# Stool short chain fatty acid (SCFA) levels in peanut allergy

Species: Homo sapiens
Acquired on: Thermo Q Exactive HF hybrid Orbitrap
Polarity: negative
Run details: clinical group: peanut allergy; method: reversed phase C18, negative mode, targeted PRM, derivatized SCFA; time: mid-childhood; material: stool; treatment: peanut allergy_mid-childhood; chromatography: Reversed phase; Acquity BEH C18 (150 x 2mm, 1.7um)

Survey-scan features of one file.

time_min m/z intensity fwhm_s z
10.42 228.9595 6.2e3 3 -
10.43 388.8907 9.2e3 73 -
10.43 292.8700 7.9e3 8 -
10.43 425.0958 6.2e3 4 -
10.44 215.0090 1.4e4 5 -
10.44 377.1399 1.1e4 11 -
10.44 283.1548 1.0e4 4 -
10.44 369.9051 7.5e3 13 -
10.44 379.1192 6.1e3 3 -
10.44 334.1201 3.1e4 3 -
10.44 297.2433 1.4e4 4 -
10.44 397.2225 1.3e4 4 -
10.44 488.1168 8.6e3 37 -
10.44 351.2173 7.9e3 4 -
10.44 181.9309 6.8e3 10 -
10.44 342.9470 6.8e3 14 -
10.44 244.9848 6.2e3 2 -
10.44 178.8142 6.1e3 2 -
10.45 299.1859 2.2e4 7 -
10.45 385.1686 2.4e4 6 -
10.46 221.0812 2.3e4 4 -
10.46 309.8561 7.7e3 10 -
10.46 256.8458 6.5e3 3 -
10.46 305.9171 6.4e3 4 -
10.46 184.8946 6.3e3 2 -
10.46 325.0817 1.6e4 1 -
10.46 447.1266 1.2e4 2 -
10.46 297.0632 1.2e4 1 -
10.46 313.1748 8.6e3 26 -
10.46 397.1155 7.9e3 4 -
10.46 365.8884 7.8e3 4 -
10.46 174.0009 7.2e3 21 -
10.46 173.0444 6.6e3 3 -
10.46 214.1441 6.1e3 5 -
10.47 215.0917 7.7e3 13 -
10.47 335.1234 7.0e3 2 -
10.47 286.9694 6.3e3 2 -
10.47 329.0883 8.7e3 2 -
10.47 159.1014 7.5e3 4 -
10.47 385.9383 7.1e3 14 -
10.48 325.0770 1.4e4 1 -
10.48 283.1183 8.4e3 5 -
10.48 218.9336 7.4e3 19 -
10.48 219.9493 7.0e3 9 -
10.48 439.1403 6.4e3 6 -
10.49 299.1282 1.4e4 3 -
10.49 287.2224 1.3e4 4 -
10.49 255.0327 7.2e3 14 -
10.49 174.9964 1.4e4 9 -
10.49 320.9034 7.4e3 33 -
10.49 395.1298 6.1e3 3 -
10.49 323.1497 9.8e3 5 -
10.49 441.1260 7.6e3 6 -
10.49 382.8608 7.1e3 37 -
10.50 279.1056 7.2e3 3 -
10.50 174.9136 1.3e4 1 -
10.50 399.9191 6.7e3 2 -
10.50 329.2326 6.5e3 3 -
10.51 359.1706 2.2e4 4 -
10.51 461.1224 1.2e4 7 -
10.51 349.1651 9.1e3 2 -
10.51 279.0845 6.3e3 4 -
10.52 372.1926 1.0e4 3 -
10.52 244.1537 7.2e3 9 -
10.52 398.8860 7.9e3 31 -
10.52 255.1055 6.4e3 7 -
10.53 168.8351 6.5e3 3 -
10.53 243.9555 6.5e3 23 -
10.54 315.1539 2.8e4 3 -
10.54 174.9141 1.4e4 2 -
10.54 453.1267 8.0e3 22 -
10.54 383.1060 7.1e3 4 -
10.54 316.9054 6.1e3 5 -
10.54 196.9430 7.1e3 19 -
10.54 252.8826 6.3e3 1 -
10.55 443.1053 2.7e4 3 1
10.55 325.2885 2.2e4 8 -
10.55 215.1644 1.6e4 4 -
10.55 439.0935 1.3e4 4 -
10.55 413.0727 1.0e4 3 -
10.55 203.0555 9.3e3 26 -
10.55 278.1872 8.9e3 23 -
10.55 356.9235 8.2e3 40 -
10.55 235.9903 7.9e3 51 -
10.55 476.0803 7.7e3 2 -
10.55 453.0653 7.2e3 3 -
10.55 340.1662 7.0e3 5 -
10.55 187.8726 6.7e3 10 -
10.55 369.1736 1.5e4 6 -
10.55 239.1281 9.9e3 3 -
10.55 337.2015 8.8e3 3 -
10.56 398.1248 1.8e4 4 -
10.56 174.9144 9.3e3 2 -
10.56 441.1260 8.9e3 2 -
10.56 444.8905 7.6e3 11 -
10.56 399.1373 7.2e3 3 -
10.56 305.9172 6.9e3 12 -
10.56 256.8458 6.6e3 4 -
10.56 341.1953 7.6e3 25 -
10.56 360.8574 7.6e3 15 -
10.56 274.8852 7.1e3 27 -
10.57 457.1836 1.1e4 2 -
10.57 369.1557 7.6e3 2 -
10.57 159.1014 7.3e3 6 -
10.57 430.9278 8.5e3 7 -
10.57 336.8555 6.9e3 9 -
10.57 253.9030 6.6e3 10 -
10.58 197.9221 7.4e3 9 -
10.58 321.9035 1.1e4 8 -
10.58 265.0302 6.6e3 2 -
10.59 471.2415 1.8e4 3 -
10.59 456.1451 9.0e3 38 -
10.59 388.8779 8.6e3 17 -
10.59 180.9294 8.0e3 3 -
10.59 285.2067 7.8e3 8 -
10.59 279.1056 6.9e3 10 -
10.59 425.1248 6.7e3 3 -
10.59 285.0799 6.6e3 4 -
10.59 351.1233 3.0e4 3 1
10.59 372.1751 2.7e4 4 -
10.59 325.0764 1.4e4 2 -
10.59 327.2170 1.0e4 14 -
10.59 247.8896 7.4e3 11 -
10.59 399.9194 6.6e3 3 -
10.59 286.0997 6.1e3 3 -
10.60 305.1180 2.0e4 2 -
10.60 368.0779 1.1e4 4 -
10.60 413.0584 1.1e4 3 -
10.60 294.9846 8.5e3 32 -
10.60 234.1574 7.3e3 4 -
10.60 478.1486 6.4e3 8 -
10.60 343.0560 6.1e3 3 -
10.61 290.1969 1.3e4 7 -
10.61 296.1864 8.2e3 2 -
10.61 341.0591 1.5e4 3 -
10.61 219.9493 6.8e3 8 -
10.61 315.8327 6.1e3 7 -
10.62 397.2225 2.5e4 3 1
10.62 419.0754 2.0e4 4 -
10.62 451.1298 1.9e4 33 -
10.62 315.0573 1.2e4 4 -
10.62 243.1232 8.8e3 53 -
10.62 394.8913 7.4e3 13 -
10.62 187.9408 7.4e3 10 -
10.62 216.8530 6.2e3 10 -
10.62 369.9050 6.1e3 4 -
10.62 297.0466 1.4e4 3 -
10.62 345.1708 1.0e4 20 -
10.62 244.1537 7.6e3 7 -
10.62 473.1143 7.3e3 3 -
10.62 377.1399 6.2e3 4 -
10.63 263.8890 8.2e3 30 -
10.63 209.9345 7.2e3 9 -
10.63 339.1807 2.3e4 4 -
10.63 325.0801 2.2e4 7 -
10.63 174.9141 1.4e4 3 -
10.63 329.2326 1.0e4 9 -
10.63 180.9292 8.4e3 3 -
10.64 185.0809 7.8e3 2 -
10.64 178.8142 7.2e3 2 -
10.64 287.2224 6.5e3 4 -
10.65 439.0902 8.9e3 2 -
10.65 450.1229 8.2e3 3 -
10.65 452.1325 7.1e3 3 -
10.66 377.1576 2.5e4 3 1
10.66 371.1021 1.9e4 3 -
10.66 174.9959 1.4e4 3 -
10.66 409.1319 1.3e4 4 -
10.66 423.1608 7.0e3 20 -
10.66 342.8723 6.7e3 18 -
10.66 325.1126 6.6e3 4 -
10.66 265.1805 2.7e4 4 1
10.66 325.0760 8.6e3 2 -
10.66 345.1469 8.3e3 3 -
10.66 159.9379 7.7e3 18 -
10.66 285.2067 8.3e3 7 -
10.66 321.1525 6.2e3 5 -
10.67 445.1438 1.0e4 5 -
10.67 213.1488 8.3e3 10 -
10.67 400.9087 8.2e3 32 -
10.67 379.1192 1.0e4 8 -
10.67 363.8689 7.3e3 20 -
10.67 199.0966 6.9e3 7 -
10.68 174.9140 1.4e4 11 -
10.68 477.1534 1.3e4 15 -
10.68 180.9290 8.1e3 10 -
10.68 248.9089 7.2e3 18 -
10.68 215.0917 6.2e3 5 -
10.68 287.1861 6.5e3 2 -
10.69 252.8826 7.9e3 3 -
10.69 426.8476 6.2e3 6 -
10.70 189.9201 7.6e3 3 -
10.70 309.8561 6.6e3 10 -
10.71 357.1550 1.7e4 4 -
10.71 253.9031 6.9e3 3 -
10.71 208.0719 2.3e4 4 -
10.71 218.0563 1.1e4 3 -
10.71 343.1852 9.1e3 16 -
10.71 454.1476 8.1e3 2 -
10.72 255.1506 1.7e4 3 -
